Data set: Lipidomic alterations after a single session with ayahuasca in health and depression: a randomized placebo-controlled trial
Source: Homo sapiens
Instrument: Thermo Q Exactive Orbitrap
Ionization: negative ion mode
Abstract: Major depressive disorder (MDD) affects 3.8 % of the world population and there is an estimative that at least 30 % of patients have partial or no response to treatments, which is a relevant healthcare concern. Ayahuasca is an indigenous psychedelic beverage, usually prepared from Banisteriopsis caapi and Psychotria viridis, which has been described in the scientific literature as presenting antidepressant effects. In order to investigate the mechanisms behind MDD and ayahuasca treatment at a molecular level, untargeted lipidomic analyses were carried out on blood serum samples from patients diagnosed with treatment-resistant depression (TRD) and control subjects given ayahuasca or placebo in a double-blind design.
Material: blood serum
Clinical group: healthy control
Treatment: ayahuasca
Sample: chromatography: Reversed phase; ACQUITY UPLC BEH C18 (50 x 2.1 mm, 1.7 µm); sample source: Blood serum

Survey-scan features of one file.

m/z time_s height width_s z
182.9887 505 1.4e5 9 -
487.2095 505 1.3e5 16 -
565.3793 505 1.3e5 8 -
397.3312 505 1.3e5 4 -
394.9811 505 1.3e5 7 -
165.0408 505 9.5e4 6 -
345.1917 505 8.6e4 8 -
537.4877 506 2.1e5 24 -
660.5536 506 1.8e5 12 -
466.0413 506 1.7e5 15 -
131.0713 506 1.2e5 9 -
298.1564 507 1.8e5 25 -
359.1393 507 1.4e5 4 -
389.1821 507 1.3e5 7 -
285.2071 507 1.1e5 4 -
318.9955 507 1.9e5 26 -
360.9770 507 1.9e5 23 -
517.3021 507 1.5e5 7 -
529.2692 507 1.2e5 14 -
156.0051 507 1.2e5 10 -
403.1967 507 1.1e5 5 -
269.1395 507 1.1e5 8 -
855.5918 508 4.0e5 5 -
691.5606 508 3.7e5 3 -
816.5760 508 3.5e5 9 -
525.2505 508 3.2e5 5 -
465.5659 508 2.6e5 6 -
495.4419 508 2.2e5 9 -
840.5755 508 2.1e5 5 -
671.2973 508 1.9e5 8 -
687.5419 508 1.9e5 7 -
731.4772 508 1.8e5 25 -
418.3260 508 1.8e5 15 -
621.2982 508 1.8e5 10 -
567.2247 508 1.7e5 5 -
300.2629 508 1.6e5 14 -
543.3191 508 1.3e5 7 -
122.0329 508 1.2e5 10 -
197.9633 508 1.0e5 8 -
459.2618 508 9.9e4 7 -
216.9920 509 3.5e5 12 -
101.0608 509 2.5e5 49 -
157.0505 509 1.3e5 18 -
291.0076 510 1.8e5 10 -
224.0232 510 1.7e5 19 -
385.1880 510 1.7e5 10 -
302.9989 510 1.5e5 8 -
327.2536 510 1.3e5 12 -
315.9274 510 8.7e4 9 -
465.0339 510 3.8e5 18 -
466.3373 510 3.0e5 22 -
789.6130 510 2.1e5 30 -
597.2182 510 2.1e5 39 -
466.2652 510 2.0e5 14 -
259.1188 510 1.7e5 8 -
196.9942 510 1.7e5 15 -
301.1655 510 1.7e5 7 -
633.4942 510 1.6e5 14 -
431.2492 510 1.4e5 4 -
479.3063 510 1.4e5 4 -
178.1238 510 1.0e5 5 -
268.9014 511 2.0e5 4 -
182.9886 511 1.3e5 7 -
167.0713 511 1.0e5 6 -
687.5724 512 2.6e5 16 -
565.2674 512 2.2e5 12 -
257.2396 512 1.7e5 21 -
535.4709 512 1.6e5 5 -
178.0953 512 1.5e5 20 -
158.9889 512 1.5e5 14 -
390.9147 512 1.4e5 14 -
169.0169 512 1.0e5 6 -
215.1289 513 1.8e5 33 -
174.9924 513 1.5e5 30 -
255.1238 513 1.3e5 8 -
194.9886 513 1.2e5 20 -
337.2360 513 4.2e5 23 -
137.0271 513 3.5e5 6 -
271.2282 513 2.1e5 16 -
241.1446 513 1.9e5 21 -
447.3340 513 1.8e5 14 -
640.2666 513 1.6e5 7 -
183.0330 513 1.4e5 6 -
465.5727 514 4.6e5 20 1
391.3059 514 3.1e5 28 -
141.0113 514 3.0e5 3 -
351.2206 514 1.9e5 12 -
345.1555 514 1.5e5 28 -
466.0350 514 1.3e5 7 -
116.4550 514 7.6e4 6 -
394.9813 515 1.6e5 6 -
299.1500 515 1.5e5 7 -
449.0991 515 1.4e5 7 -
376.2961 515 1.2e5 10 -
379.2522 515 2.6e5 59 -
270.2523 515 1.9e5 26 -
593.5153 515 1.7e5 14 -
418.9137 515 1.4e5 16 -
116.4532 515 1.3e5 65 -
433.3159 515 1.3e5 8 -
229.0445 515 1.2e5 7 -
853.5343 515 1.1e5 4 -
148.9700 515 1.0e5 4 -
659.5503 516 4.6e5 13 -
693.2472 516 4.3e5 15 -
846.6199 516 2.9e5 24 -
203.0292 516 2.1e5 9 -
366.2704 516 2.0e5 18 -
407.1869 516 1.8e5 11 -
817.5794 516 1.7e5 6 -
221.9992 516 1.5e5 7 -
200.9451 516 1.4e5 7 -
466.3444 517 4.9e5 49 -
217.0139 517 3.4e5 15 -
141.0227 517 3.2e5 6 -
845.6746 517 2.3e5 40 -
301.0107 517 1.6e5 14 -
361.1872 517 1.6e5 11 -
914.5579 517 1.5e5 7 -
675.5419 517 1.5e5 14 -
359.2079 517 1.2e5 4 -
315.1809 517 1.1e5 8 -
202.9971 517 1.1e5 7 -
509.3521 518 3.5e5 7 -
401.2187 518 1.8e5 26 -
317.1604 518 1.7e5 28 -
293.8913 518 1.2e5 9 -
141.0921 518 1.1e5 12 -
227.1290 518 1.4e5 12 -
567.2249 518 1.3e5 9 -
684.5973 519 4.8e5 23 1
417.3408 519 3.0e5 42 -
421.3093 519 2.7e5 3 -
776.6157 519 2.5e5 12 -
412.8959 519 2.2e5 14 -
330.8927 519 1.8e5 27 -
217.1082 519 1.6e5 18 -
423.3841 520 3.7e5 14 -
403.1960 520 1.3e5 5 -
100.9336 520 1.3e5 20 -
216.9940 521 2.8e5 4 -
285.2706 521 2.5e5 14 -
625.2870 521 2.2e5 36 -
476.9855 521 1.7e5 15 -
543.3197 521 1.4e5 15 -
173.0818 521 1.4e5 50 -
341.1964 521 1.3e5 7 -
665.3172 521 1.2e5 4 -
146.0247 521 2.3e5 4 -
336.9644 521 2.3e5 17 -
485.2137 521 2.1e5 5 -
202.0298 521 1.9e5 4 -
479.3060 521 1.8e5 9 -
116.5793 521 1.6e5 69 -
264.9463 521 1.6e5 7 -
425.3646 521 1.4e5 9 -
487.2899 522 2.8e5 44 -
548.3144 522 2.8e5 15 -
621.2080 522 2.7e5 26 -
463.2933 522 2.4e5 22 -
336.9100 522 2.1e5 31 -
271.1189 522 1.9e5 36 -
248.0800 522 1.7e5 37 -
287.9110 522 1.6e5 4 -
276.9431 522 1.5e5 15 -
445.2577 523 4.9e5 44 -
465.0406 523 4.9e5 10 1
375.2936 523 4.1e5 47 -
484.2646 523 3.2e5 33 -
327.1805 523 2.0e5 35 -
411.3486 523 1.9e5 13 -
343.1760 523 1.7e5 29 -
257.1032 523 1.6e5 12 -
531.2851 523 4.6e5 38 -
465.3612 523 3.9e5 61 -
515.2814 523 3.6e5 5 -
641.2613 523 3.3e5 30 -
116.3283 523 2.6e5 66 -
300.0807 523 1.8e5 9 -
396.9835 523 1.5e5 19 -
301.1297 523 1.4e5 6 -
403.2331 523 1.1e5 5 -
542.3005 524 4.3e5 6 -
545.2842 524 3.3e5 41 -
217.0139 524 3.0e5 4 -
241.1083 524 2.3e5 33 -
681.3018 524 2.2e5 7 -
510.3535 524 2.1e5 9 -
465.2347 524 2.0e5 17 -
215.1289 524 1.8e5 53 -
517.2798 524 1.7e5 13 -
299.1499 524 1.7e5 6 -
200.9451 524 1.5e5 12 -
156.9441 524 1.4e5 12 -
474.8526 524 1.2e5 19 -
372.3041 525 4.5e5 6 -
137.0274 525 3.5e5 15 -
141.0110 525 3.1e5 10 -
671.2961 525 2.9e5 42 -
317.1606 525 2.3e5 14 -
